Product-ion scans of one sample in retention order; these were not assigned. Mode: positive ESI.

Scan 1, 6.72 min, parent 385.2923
dominant, over 30%: 385.2908. intermediate, 10 to 30%: 184.8909. minor, up to 10%: 112.9560, 156.1366, 168.0544, 181.0832, 226.1819, 241.1412, 252.9754, 332.1652, 341.1223, 350.7086, 353.1186, 356.2838, 383.2067, 383.2718, 383.3255.

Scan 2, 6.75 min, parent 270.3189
dominant, over 30%: 184.2029, 186.2213, 222.1413, 268.2005. intermediate, 10 to 30%: 158.1920, 159.0804, 187.2294.

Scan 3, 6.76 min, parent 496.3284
dominant, over 30%: 158.9639, 226.9503, 496.3355. intermediate, 10 to 30%: 90.9751, 229.0087, 362.9337, 431.3125, 453.2471, 456.9818, 493.2334. minor, up to 10%: 184.8902, 185.8904, 226.8783, 250.1754, 256.2595, 346.7812, 354.8090, 374.1710, 433.2842, 494.2148, 494.4731, 494.5603.

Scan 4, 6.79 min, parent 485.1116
dominant, over 30%: 80.9461, 99.0843, 127.0857, 158.9660, 173.1385, 256.2616, 283.2617, 415.1176, 462.1113, 485.1107. intermediate, 10 to 30%: 88.0667, 123.0398, 200.2027, 255.2274, 258.9746, 357.0904, 393.2739, 406.9956, 439.2188, 483.2412.

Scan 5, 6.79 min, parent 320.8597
dominant, over 30%: 184.8886. intermediate, 10 to 30%: 139.1028, 144.1367, 262.8727, 319.1340. minor, up to 10%: 128.9552, 188.2031, 202.8920, 243.9317, 246.7334, 254.9688, 262.9703, 263.1087, 319.1886, 319.2985.

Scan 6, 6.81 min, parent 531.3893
dominant, over 30%: 531.3882. intermediate, 10 to 30%: 90.9765, 283.2770. minor, up to 10%: 157.0492, 158.9604, 184.8939, 200.9516, 207.1725, 215.0902, 226.9556, 256.2628, 257.9615, 271.1630, 343.1272, 351.8290, 487.2437, 528.3170, 529.3669.

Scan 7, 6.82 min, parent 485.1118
dominant, over 30%: 485.1160. intermediate, 10 to 30%: 191.0268, 217.1472, 228.2313, 240.2649, 256.2597, 293.1716. minor, up to 10%: 90.9766, 161.0250, 166.1239, 181.0891, 221.1048, 283.2470, 284.2699, 300.8508, 305.3382, 316.2328, 352.8003, 385.2025, 437.2794, 438.2658, 450.5010.

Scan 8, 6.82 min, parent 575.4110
dominant, over 30%: 575.4099. intermediate, 10 to 30%: 184.8874, 200.9533, 346.7896. minor, up to 10%: 112.0458, 155.0788, 158.9615, 174.9523, 181.0576, 182.8884, 269.1532, 302.9014, 337.9239, 371.1566, 373.2252, 433.0410, 437.2708, 456.8507, 488.1962, 494.2563, 572.4540, 573.5086.

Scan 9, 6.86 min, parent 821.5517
dominant, over 30%: 821.5563. intermediate, 10 to 30%: 181.0477, 184.0717, 200.9527, 226.9506, 338.9023, 377.2520, 378.9148, 414.7751, 433.2758, 446.7469, 453.2709, 543.1541. minor, up to 10%: 242.9429, 311.9295, 362.9221, 370.8966, 416.8039, 436.8120, 481.1294, 552.7520, 632.8738.

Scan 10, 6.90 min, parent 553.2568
dominant, over 30%: 550.6266, 553.2571. intermediate, 10 to 30%: 419.1858, 551.6326. minor, up to 10%: 83.0862, 90.9750, 119.0879, 175.1572, 177.1077, 211.0497, 222.9696, 226.9495, 277.1337, 308.1940, 420.1850, 421.1836, 437.2628, 489.3210, 505.2400, 537.3060, 539.3295, 540.3203.

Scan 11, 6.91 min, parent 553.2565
dominant, over 30%: 550.6304, 553.2575. intermediate, 10 to 30%: 551.6313. minor, up to 10%: 80.9479, 90.9751, 184.8907, 210.0562, 217.0455, 226.9548, 255.1010, 262.2490, 282.9775, 283.2646, 285.1116, 290.1870, 298.3484, 313.1838, 351.1353, 353.2682, 419.1808, 518.2716, 551.4390.

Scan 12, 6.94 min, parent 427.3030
dominant, over 30%: 90.9778, 158.9647, 427.3018. intermediate, 10 to 30%: 184.8882, 226.9606, 315.1253, 425.2894. minor, up to 10%: 83.0510, 123.0806, 132.9860, 164.0329, 165.0511, 172.0007, 191.0317, 202.8985, 206.0372, 237.1122, 262.0603, 301.1354, 312.8316, 315.0959, 343.2251.

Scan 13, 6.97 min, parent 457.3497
dominant, over 30%: 184.8888, 457.3462. intermediate, 10 to 30%: 90.9750, 252.8766. minor, up to 10%: 188.9748, 197.0965, 204.1898, 256.2613, 279.1183, 286.8914, 288.1466, 291.1310, 314.2021, 320.8590, 386.9918, 417.2087, 445.2528, 454.4048, 455.2936, 455.4637.

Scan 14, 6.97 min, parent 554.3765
dominant, over 30%: 200.9501, 216.9230, 551.6305, 554.3714. intermediate, 10 to 30%: 158.9649, 162.9066, 181.0867, 191.9030, 261.1015, 284.8207, 284.9198, 294.8633, 302.8279, 336.9309, 347.9743, 352.7903, 421.9593, 507.3531, 552.6402. minor, up to 10%: 195.0957, 226.9552, 359.0134.

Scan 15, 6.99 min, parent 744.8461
dominant, over 30%: 200.9513, 336.9249. intermediate, 10 to 30%: 90.9801, 357.1358, 404.9180. minor, up to 10%: 83.0568, 120.9859, 144.9950, 184.9026, 270.9730, 299.9030, 335.0591, 359.9678, 387.0881, 398.8633, 414.7878, 447.2077, 474.9065, 515.9123, 651.1286, 658.3511, 727.4688.

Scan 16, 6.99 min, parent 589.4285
dominant, over 30%: 252.8762, 589.4280. intermediate, 10 to 30%: 184.8848, 320.8607, 554.3641, 587.5237, 587.5539. minor, up to 10%: 90.9783, 147.0073, 147.0764, 200.9586, 251.1840, 316.0859, 321.1310, 336.2365, 381.1893, 388.8530, 419.0126, 457.3292, 574.1728, 585.3327, 587.4052.

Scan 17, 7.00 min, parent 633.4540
dominant, over 30%: 158.9625, 226.9549, 362.8551, 633.4536. intermediate, 10 to 30%: 184.8878, 200.9504, 294.8639, 430.8392. minor, up to 10%: 80.9472, 135.0789, 159.9686, 199.1015, 229.0388, 254.8727, 277.1401, 348.8004, 361.1520, 377.2664, 387.1521, 573.8679, 626.0260, 631.4644.

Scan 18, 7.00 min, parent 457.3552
dominant, over 30%: 457.3492. intermediate, 10 to 30%: 184.8873. minor, up to 10%: 102.0892, 158.9654, 167.1014, 185.8891, 231.2063, 252.8789, 253.8757, 294.9617, 298.9913, 320.8645, 332.2112, 333.1894, 346.7999, 389.2036, 391.3000, 417.2310, 454.2328, 455.2237, 455.2668, 455.3207.

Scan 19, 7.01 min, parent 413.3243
dominant, over 30%: 413.3243. minor, up to 10%: 119.0881, 174.0166, 210.0534, 212.9307, 238.9533, 252.1799, 275.1315, 318.2994, 331.2218, 371.1514, 371.1804, 372.1639.

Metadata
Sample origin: Cutibacterium acnes
Mass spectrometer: maXis
This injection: material: bacterial culture; medium: reinforced clostridial medium with bile salts; extract: methanol; method: polar C18 reverse phase, positive ESI, maXis Q-ToF; strain: Propionibacterium acnes HL036PA3; time: 72 h anaerobic incubation
Data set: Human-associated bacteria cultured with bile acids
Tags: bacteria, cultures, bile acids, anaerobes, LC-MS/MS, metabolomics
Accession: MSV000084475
